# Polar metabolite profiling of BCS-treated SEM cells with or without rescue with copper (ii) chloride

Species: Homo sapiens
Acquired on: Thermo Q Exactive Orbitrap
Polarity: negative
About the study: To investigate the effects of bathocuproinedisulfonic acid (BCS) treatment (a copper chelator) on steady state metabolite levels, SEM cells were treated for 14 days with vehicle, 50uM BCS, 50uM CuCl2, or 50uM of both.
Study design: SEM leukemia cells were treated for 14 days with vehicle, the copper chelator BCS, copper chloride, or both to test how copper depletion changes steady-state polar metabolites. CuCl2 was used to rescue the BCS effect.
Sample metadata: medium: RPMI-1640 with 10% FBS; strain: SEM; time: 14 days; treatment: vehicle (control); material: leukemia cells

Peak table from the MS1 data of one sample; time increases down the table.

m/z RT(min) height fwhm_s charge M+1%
361.018 10.24 2.1e5 10 - -
253.050 10.24 1.0e5 8 - -
113.024 10.25 7.7e5 13 - -
435.058 10.25 2.1e5 12 - -
820.088 10.25 1.7e5 12 - -
427.072 10.25 1.3e5 10 - -
168.991 10.25 1.1e5 7 - -
613.143 10.27 4.3e5 10 1 27
628.059 10.27 3.6e5 10 1 21
372.971 10.27 2.6e5 15 - -
139.004 10.27 1.6e5 18 - -
173.009 10.32 6.4e5 12 - -
157.014 10.32 6.1e5 12 - -
321.026 10.32 3.9e5 12 1 22
481.039 10.32 3.6e5 10 2 38
257.030 10.32 2.9e5 20 - -
381.543 10.32 1.9e5 9 1 23
188.982 10.32 1.3e5 14 - -
454.572 10.32 1.1e5 8 2 42
390.982 10.34 2.4e5 34 1 19
231.051 10.35 1.3e6 8 1 9
76.970 10.35 6.2e5 210 - -
175.025 10.35 4.2e5 12 - -
251.041 10.35 2.8e5 37 - -
207.051 10.35 2.1e5 12 - -
249.025 10.35 1.6e5 15 - -
453.090 10.35 1.5e5 23 - -
295.046 10.35 1.1e5 9 - -
251.997 10.35 1.0e5 14 - -
180.990 10.35 1.0e5 50 - -
341.073 10.37 4.1e5 30 1 14
247.031 10.37 2.5e5 15 - -
367.089 10.37 2.2e5 21 - -
122.482 10.37 1.5e5 12 - -
155.035 10.37 1.3e5 42 - -
279.015 10.37 1.2e5 15 - -
232.046 10.37 1.2e5 14 - -
245.961 10.37 1.1e5 9 - -
641.947 10.39 2.6e5 11 - -
407.028 10.39 2.3e5 23 - -
154.981 10.40 1.4e6 14 1 5
200.974 10.40 8.2e5 12 - -
267.953 10.40 2.8e5 14 - -
311.062 10.40 1.6e5 15 - -
514.932 10.40 1.6e5 9 1 25
79.957 10.40 1.3e5 12 - -
265.057 10.42 2.5e5 15 - -
492.950 10.42 1.6e5 8 1 17
273.073 10.42 1.5e5 10 - -
207.015 10.42 1.2e6 12 1 7
453.994 10.42 3.3e5 9 1 19
166.996 10.42 1.6e5 11 - -
232.964 10.42 1.5e5 9 - -
245.958 10.42 1.3e5 14 - -
377.035 10.42 1.1e5 10 - -
755.081 10.45 2.3e5 12 - -
142.999 10.45 2.0e5 18 - -
201.982 10.45 1.5e5 26 - -
401.073 10.45 1.5e5 15 - -
124.988 10.45 1.3e5 21 - -
183.030 10.45 1.3e5 32 - -
127.004 10.47 1.0e6 21 - -
305.052 10.47 3.7e5 16 - -
228.997 10.47 2.3e5 11 - -
297.025 10.47 1.4e5 20 - -
231.028 10.49 1.2e5 9 - -
171.030 10.50 3.8e5 15 - -
198.954 10.50 2.2e5 30 - -
171.066 10.50 1.5e5 502 - -
118.051 10.50 1.5e5 14 - -
365.073 10.50 1.1e5 14 - -
116.929 10.50 1.1e5 35 - -
276.932 10.50 1.1e5 11 - -
172.958 10.52 8.1e5 24 - -
215.020 10.52 2.7e5 23 - -
258.921 10.52 1.8e5 17 - -
193.036 10.52 1.6e5 17 - -
232.925 10.52 1.3e5 15 - -
194.906 10.52 1.2e5 14 - -
162.041 10.52 1.2e5 23 - -
261.109 10.52 1.0e5 9 - -
458.903 10.55 1.1e6 14 1 16
295.885 10.55 6.5e5 15 1 7
242.031 10.55 4.5e5 12 1 9
409.099 10.55 3.4e5 12 - -
286.920 10.55 2.1e5 20 - -
299.880 10.55 1.5e5 9 - -
359.062 10.55 1.5e5 24 - -
391.089 10.57 4.0e5 15 - -
205.047 10.60 3.7e5 17 - -
227.020 10.60 3.5e5 12 - -
182.046 10.60 3.0e5 12 - -
258.062 10.60 2.6e5 9 - -
349.078 10.60 2.2e5 24 - -
319.067 10.60 2.1e5 12 - -
389.074 10.60 1.8e5 34 - -
124.023 10.60 1.5e5 86 - -
288.917 10.60 1.4e5 12 - -
226.036 10.60 1.2e5 9 - -
143.035 10.60 1.2e5 39 - -
271.058 10.60 1.0e5 9 - -
153.019 10.60 1.0e5 30 - -
235.046 10.62 6.1e5 12 1 10
333.060 10.62 1.7e6 9 1 10
144.030 10.62 8.6e5 12 - -
205.036 10.62 6.0e5 15 - -
182.010 10.62 5.4e5 18 1 20
170.010 10.62 4.1e5 14 - -
194.007 10.62 2.6e5 14 - -
361.007 10.62 2.4e5 14 - -
220.046 10.62 2.4e5 12 - -
302.052 10.62 2.3e5 11 - -
84.009 10.62 1.9e5 15 - -
282.034 10.62 1.4e5 13 - -
241.030 10.62 1.2e5 15 - -
379.089 10.62 1.1e5 29 - -
358.956 10.64 2.4e5 11 1 11
395.064 10.64 1.0e5 9 - -
126.020 10.65 6.0e5 14 - -
143.046 10.65 4.3e5 12 - -
359.120 10.65 4.0e5 9 1 12
280.978 10.65 3.0e5 9 - -
367.106 10.65 2.5e5 9 1 18
307.067 10.65 2.4e5 14 1 21
110.025 10.65 2.2e5 12 - -
396.971 10.65 2.2e5 30 - -
238.036 10.65 1.9e5 6 - -
204.999 10.65 1.9e5 12 - -
293.069 10.65 1.5e5 8 - -
256.046 10.65 1.4e5 18 - -
262.057 10.65 1.4e5 12 - -
376.021 10.65 1.4e5 9 - -
372.020 10.65 1.1e5 8 - -
397.079 10.65 1.1e5 9 - -
100.040 10.65 1.0e5 29 - -
377.017 10.67 4.1e5 9 1 15
261.025 10.67 4.0e5 11 - -
395.027 10.67 3.4e5 9 1 16
350.039 10.67 1.5e5 11 - -
254.031 10.67 1.1e5 9 - -
243.015 10.67 1.1e5 11 - -
572.977 10.67 1.0e5 8 - -
177.004 10.67 1.7e6 11 - -
351.038 10.67 8.3e5 10 1 13
364.057 10.67 8.1e5 6 - -
187.025 10.67 7.5e5 11 - -
221.030 10.67 7.3e5 12 - -
175.025 10.67 7.2e5 12 - -
362.005 10.67 6.7e5 6 - -
349.022 10.67 5.6e5 9 - -
283.030 10.67 5.3e5 12 - -
337.042 10.67 4.8e5 10 1 14
125.024 10.67 3.4e5 14 - -
321.028 10.67 2.5e5 12 - -
393.012 10.67 2.2e5 6 - -
376.998 10.67 2.0e5 8 - -
159.030 10.67 1.7e5 14 - -
239.077 10.67 1.5e5 12 - -
348.026 10.67 1.5e5 6 - -
351.073 10.67 1.5e5 7 - -
123.902 10.67 1.4e5 57 - -
394.032 10.67 1.3e5 6 - -
205.052 10.67 1.3e5 12 - -
298.021 10.67 1.3e5 9 - -
408.087 10.67 1.1e5 18 - -
198.041 10.67 1.1e5 20 - -
369.031 10.67 1.1e5 5 - -
114.020 10.67 1.1e5 18 - -
215.033 10.67 1.0e5 9 - -
259.023 10.69 4.8e5 12 1 3
247.027 10.69 1.9e5 9 - -
350.041 10.69 1.6e5 9 - -
286.038 10.69 1.1e5 7 - -
161.046 10.70 1.5e6 12 1 7
318.015 10.70 6.0e5 9 - -
201.038 10.70 5.5e5 14 - -
320.068 10.70 5.4e5 8 - -
206.031 10.70 5.0e5 12 - -
263.041 10.70 4.0e5 37 1 11
198.986 10.70 3.8e5 14 - -
221.013 10.70 1.5e5 14 - -
398.980 10.70 1.4e5 9 - -
352.983 10.70 1.2e5 6 - -
355.016 10.70 1.2e5 5 - -
219.036 10.70 1.1e5 14 - -
407.084 10.72 5.5e5 21 - -
236.988 10.72 9.3e5 14 - -
133.009 10.72 5.0e5 8 - -
305.032 10.72 4.4e5 9 1 16
133.054 10.72 3.0e5 11 - -
141.019 10.72 2.1e5 29 - -
145.014 10.72 2.0e5 8 - -
179.048 10.72 1.8e5 14 - -
133.007 10.72 1.5e5 11 - -
189.004 10.72 1.4e5 12 - -
395.083 10.72 1.3e5 28 - -
133.005 10.72 1.2e5 6 - -
159.011 10.72 1.0e5 8 - -
274.025 10.75 7.2e5 6 - -
71.014 10.75 4.7e5 8 - -
